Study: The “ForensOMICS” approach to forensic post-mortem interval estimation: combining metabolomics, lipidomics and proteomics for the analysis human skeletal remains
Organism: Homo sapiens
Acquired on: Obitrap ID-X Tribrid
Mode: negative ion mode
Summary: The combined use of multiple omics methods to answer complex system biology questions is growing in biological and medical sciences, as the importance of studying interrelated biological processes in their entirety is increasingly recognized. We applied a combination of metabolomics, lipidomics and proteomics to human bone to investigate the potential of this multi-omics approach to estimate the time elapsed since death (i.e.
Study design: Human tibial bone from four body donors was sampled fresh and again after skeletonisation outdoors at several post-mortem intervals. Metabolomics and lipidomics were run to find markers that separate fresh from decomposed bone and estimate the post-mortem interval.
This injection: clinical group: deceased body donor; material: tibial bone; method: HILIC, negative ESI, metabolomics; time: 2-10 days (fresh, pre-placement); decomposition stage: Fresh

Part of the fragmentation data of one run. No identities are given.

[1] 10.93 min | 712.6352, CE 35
100.9787	30
118.8976	29
160.8985	33
174.9558	40
287.1010	31
304.9147	100
318.9615	29
410.9196	28
436.0923	29
525.7096	30
564.4257	34
600.4116	35

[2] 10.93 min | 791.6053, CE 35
162.0453	6
164.9603	7
235.8975	7
295.3098	8
338.3098	7
414.2955	7
453.2657	8
627.5192	41
655.5493	100
699.5585	13
729.5749	8
745.3994	11
745.5994	67

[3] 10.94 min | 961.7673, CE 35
96.9072	48
129.0275	49
152.8619	58
205.7791	72
285.2811	68
427.0718	84
859.2405	100
883.5298	93

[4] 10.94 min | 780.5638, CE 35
93.0192	40
110.1140	44
117.0070	55
137.9174	62
190.8889	68
197.7737	75
215.8757	82
250.1411	82
440.4123	88
449.8040	83
556.1561	91
562.0347	78
630.4413	100

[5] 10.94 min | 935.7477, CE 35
109.0181	54
143.8731	67
206.9350	76
240.1711	85
272.1765	82
312.7537	81
332.3688	85
434.8914	87
598.5049	100
604.6089	89
700.6985	89
794.2819	94

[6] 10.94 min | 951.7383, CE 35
98.0858	52
115.1016	50
168.1091	64
239.7957	68
267.8315	73
292.9472	79
309.7263	79
325.1754	78
534.8323	100
638.6248	84
774.3712	90
839.6915	83
889.5232	90

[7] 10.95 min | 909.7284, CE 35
93.0357	39
99.9842	54
102.0134	40
135.8357	50
144.9447	52
213.0596	84
266.0688	82
470.1867	82
535.1152	82
838.8765	100

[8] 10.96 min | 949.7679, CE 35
130.9185	74
135.8517	72
173.9671	75
184.0373	68
217.8929	72
235.0064	77
288.7695	81
299.3422	81
330.8972	83
366.9435	75
679.9496	99
685.1631	83
924.6074	100

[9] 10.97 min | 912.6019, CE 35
198.0853	5
210.1366	5
402.4236	5
448.7234	5
495.9224	6
550.0758	5
759.5227	11
776.5472	26
866.5975	100

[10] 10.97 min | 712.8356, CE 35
88.9282	21
110.0862	21
123.9726	21
170.0107	22
172.8865	22
174.9563	93
175.9661	24
220.8446	22
304.8969	28
304.9148	100
372.9024	54
402.3273	24
557.4482	24

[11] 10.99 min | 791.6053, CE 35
168.0574	7
180.8050	7
211.8777	6
243.7494	7
254.0942	7
264.2458	7
264.2788	7
315.3150	8
436.8596	7
546.7293	8
619.0380	8
627.5186	41
655.5499	100
745.5997	73

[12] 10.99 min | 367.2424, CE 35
88.1226	38
224.0766	71
236.1308	37
280.9536	40
287.9908	38
296.0967	66
324.0918	100
336.7117	46

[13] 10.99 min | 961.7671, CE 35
105.0027	54
126.0200	65
162.1129	93
165.8309	76
209.8902	89
243.9630	92
265.9474	95
926.1230	100

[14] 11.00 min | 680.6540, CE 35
79.9261	81
118.8520	75
144.0756	91
174.9551	81
176.8779	92
294.7819	85
309.3342	94
329.9742	100
457.0142	89
512.3525	86

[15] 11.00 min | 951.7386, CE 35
103.1038	51
145.1550	69
152.8275	71
161.9622	72
180.1250	75
191.0009	70
238.1281	100
288.7189	82
365.1875	89
431.4389	93
880.4040	87

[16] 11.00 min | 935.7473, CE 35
138.8859	4
141.1815	5
159.0451	5
163.8157	5
163.9985	6
172.0324	5
256.2123	6
308.1003	6
453.0207	7
467.0576	6
537.7475	6
759.5302	7
768.3087	8
891.6198	100

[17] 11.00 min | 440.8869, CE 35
146.9604	26
174.9552	100
304.9126	93

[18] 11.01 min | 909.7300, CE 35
108.9368	56
194.7675	76
205.9919	80
231.2867	72
318.2286	88
410.7756	92
479.0845	83
542.8915	95
689.4956	97
751.8069	94
893.4256	100

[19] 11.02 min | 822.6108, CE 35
156.8993	75
182.1930	93
341.6921	90
661.6550	100

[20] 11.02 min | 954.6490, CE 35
108.9501	6
109.8692	7
120.0172	6
127.9396	6
142.1115	7
197.0336	8
204.0957	9
242.2307	9
276.0039	9
304.3047	9
648.6212	9
778.5428	52
820.5834	26
910.6451	100

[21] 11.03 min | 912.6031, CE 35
190.8557	5
210.1851	5
247.2005	5
425.8878	6
445.7638	5
480.1877	6
500.0703	6
511.3508	5
759.5209	14
776.5455	21
866.5963	100

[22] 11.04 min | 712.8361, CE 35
168.8762	17
174.9563	62
186.9305	16
208.1849	19
239.1335	20
304.9147	100
320.8320	19
592.9825	19

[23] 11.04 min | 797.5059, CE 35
94.9212	5
101.0750	6
104.1287	6
108.1492	6
151.9035	8
172.8138	11
185.7856	8
213.1467	10
528.7449	12
619.4048	100
715.6328	14
751.5009	34

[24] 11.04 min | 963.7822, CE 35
173.1490	65
177.7986	64
183.1507	66
191.9975	84
196.2135	70
259.0588	87
279.2442	81
375.9392	100
395.9776	87
401.3902	85
415.8889	81
435.6596	87
520.0459	89
544.8910	95

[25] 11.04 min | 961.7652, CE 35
108.1244	57
282.8340	95
314.6904	78
379.0863	79
604.2795	100
744.8983	93
884.3121	93
896.8006	82

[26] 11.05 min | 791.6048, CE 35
219.9955	7
274.0587	8
388.9409	8
421.7879	8
426.3656	8
432.9202	7
452.7101	8
522.6370	8
533.2906	8
627.5197	20
655.5494	100
699.5595	10
745.4005	11
745.5997	68

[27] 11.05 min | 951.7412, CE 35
104.1180	53
104.8718	50
115.0774	60
146.9066	69
152.8124	73
273.7120	99
275.2559	95
328.9237	83
381.9690	94
453.3024	100
685.9988	98
818.5599	91

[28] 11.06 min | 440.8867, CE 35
119.9339	4
146.9604	32
174.9552	100
293.7890	4
300.2362	4
304.9126	97
331.2527	4

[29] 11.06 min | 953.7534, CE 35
95.0662	44
96.9609	47
102.0645	44
120.0172	54
177.8211	82
204.0377	80
420.7072	77
420.7474	87
445.2633	100
533.6953	91

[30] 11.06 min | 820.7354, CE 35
102.9102	53
141.0416	64
142.1133	59
176.7948	63
181.8737	68
262.8390	81
308.3082	73
314.2496	70
447.0194	100
481.0876	80
488.1461	75
502.4002	72
623.2002	95
748.2045	80

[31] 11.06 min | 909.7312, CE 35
182.8770	75
192.8636	76
259.1497	97
333.7034	80
410.0417	93
468.7809	96
561.2053	100
693.2280	88

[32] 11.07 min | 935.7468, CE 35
100.9442	32
112.9941	35
134.1388	43
194.1191	62
207.9713	56
239.2244	50
240.8172	57
266.1801	47
292.0669	58
295.3031	60
430.7843	57
585.7435	63
761.3728	62
843.5637	100

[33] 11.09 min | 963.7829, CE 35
103.8740	39
121.0461	46
152.0294	58
311.1414	73
386.9329	88
394.6942	100
435.3821	76
435.8954	69
615.5290	80

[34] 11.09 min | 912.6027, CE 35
177.8839	4
238.7689	5
340.7290	5
484.6732	6
561.6024	6
745.5102	9
759.5253	8
776.5468	20
866.5976	100

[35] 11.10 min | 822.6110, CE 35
109.0035	52
114.1396	49
114.8683	48
148.8541	63
237.9114	78
351.7588	78
355.4131	85
369.6986	100
393.0503	91
654.5502	74
785.3890	100

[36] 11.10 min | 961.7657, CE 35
107.8612	44
117.1197	58
147.8998	74
188.8457	86
234.1747	69
539.4792	100
604.4554	97
687.9346	92
707.9637	81
829.8383	95

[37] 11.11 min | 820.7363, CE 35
116.0258	32
118.0395	40
188.2367	55
253.2159	100
343.1452	55
349.7072	69
406.1010	58
578.0964	64
600.5305	73
607.7820	63
812.7206	64

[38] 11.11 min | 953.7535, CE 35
114.9975	48
126.1106	55
133.0586	59
162.0095	73
177.9435	75
200.1026	66
291.1391	94
300.2570	89
320.0117	90
327.1612	88
348.7064	81
437.4240	84
743.8414	85
891.5634	100

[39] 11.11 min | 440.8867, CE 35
146.9603	30
174.9551	100
304.9125	84
369.9732	4
420.7989	4

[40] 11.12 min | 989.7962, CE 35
101.0620	20
106.9128	18
194.9428	26
200.0884	27
289.2761	28
487.2618	32
560.6011	32
562.6662	30
573.2914	30
573.8798	28
802.4095	32
822.5892	33
933.9773	30
944.7865	100

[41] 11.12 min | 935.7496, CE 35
107.0474	41
141.0265	49
142.0206	45
142.1351	48
150.0883	58
188.1187	57
197.8720	60
237.1503	62
491.0731	66
807.3873	68
843.5667	100

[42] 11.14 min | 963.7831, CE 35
177.8003	66
182.1838	67
249.8639	74
476.8671	79
693.7244	83
796.5610	100

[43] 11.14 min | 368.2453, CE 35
76.9285	24
111.0054	27
169.1947	26
224.0760	62
265.7807	27
273.2274	27
286.7962	32
296.0966	55
324.0913	100
340.9217	25
350.8083	23

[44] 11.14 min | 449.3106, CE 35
67.0923	16
114.6600	15
147.2870	17
147.2955	25
147.3045	33
147.3142	70
147.3235	28
147.3324	16
168.7361	15
170.8077	16
173.4002	17
173.4092	100
173.4369	15
223.3847	15

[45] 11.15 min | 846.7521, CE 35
98.9831	23
109.1465	23
250.2878	49
260.1094	38
279.2315	100
281.2470	79
743.3915	45

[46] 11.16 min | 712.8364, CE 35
118.8887	15
167.8928	17
174.9563	64
265.2520	15
291.3268	19
304.9142	100
356.2275	17
372.9013	19
440.8892	22
468.5149	18

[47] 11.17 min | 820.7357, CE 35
90.0854	44
101.9157	44
119.8959	57
121.9177	65
137.1059	68
143.8713	64
144.1694	80
171.1515	85
234.9553	100
303.0435	82
524.3979	81
567.0756	94
692.9015	86
720.9208	88

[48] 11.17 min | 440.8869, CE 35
86.0709	4
146.9604	28
147.9084	4
157.1131	4
174.9552	100
182.9224	4
304.9127	93

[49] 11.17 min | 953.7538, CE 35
124.8967	65
131.1739	66
156.0334	86
163.1816	75
178.1889	72
202.7962	91
526.4036	100
582.3943	93
729.6948	91

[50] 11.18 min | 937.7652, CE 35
333.2921	4
362.9990	4
557.6614	4
754.6627	5
891.6203	100

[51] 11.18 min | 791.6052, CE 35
156.9737	5
170.0531	6
176.0649	6
230.0961	7
307.3117	6
453.4402	7
463.7324	8
513.2184	7
556.0436	7
627.5168	24
655.5497	100
698.0635	7
701.5453	7
745.5986	53

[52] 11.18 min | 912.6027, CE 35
129.8987	4
135.8637	4
172.8449	5
179.1124	5
191.8460	6
561.2987	6
759.5229	8
776.5472	31
866.5974	100

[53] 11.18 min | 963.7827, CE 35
103.9787	45
104.8469	42
113.0946	51
134.9056	58
144.0040	65
154.1637	70
172.0268	64
223.8254	74
493.2412	93
537.1785	93
611.2159	93
699.9464	100
794.5554	90
814.6338	94

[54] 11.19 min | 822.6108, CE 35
96.1083	49
126.0146	59
135.0108	79
156.0023	68
207.0470	79
551.1937	100
608.9894	89

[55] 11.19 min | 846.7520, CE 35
90.8764	15
128.8976	20
153.1851	20
162.0699	23
167.8751	24
279.2315	100
406.0797	30
443.3342	35
456.7448	33
749.5020	32

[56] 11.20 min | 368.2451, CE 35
77.9159	21
166.8956	20
199.0444	25
224.0759	51
263.0737	22
268.0652	23
296.0964	39
324.0915	100

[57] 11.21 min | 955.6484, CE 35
242.9419	4
273.2956	5
391.9049	5
480.7671	5
529.0523	5
777.5408	35
802.5746	5
819.5825	20
909.6455	100

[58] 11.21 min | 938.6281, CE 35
132.0599	4
156.1514	6
157.0804	5
731.4493	8
760.5270	9
876.5936	9
892.6215	100

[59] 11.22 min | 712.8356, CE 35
137.1285	15
174.9563	46
202.0900	13
304.9144	100
406.8097	15
440.8893	27
450.2380	17
639.9778	18

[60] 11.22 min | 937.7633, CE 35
237.1875	5
263.2010	5
335.6702	5
620.1061	5
743.4962	6
759.5209	13
891.6200	100
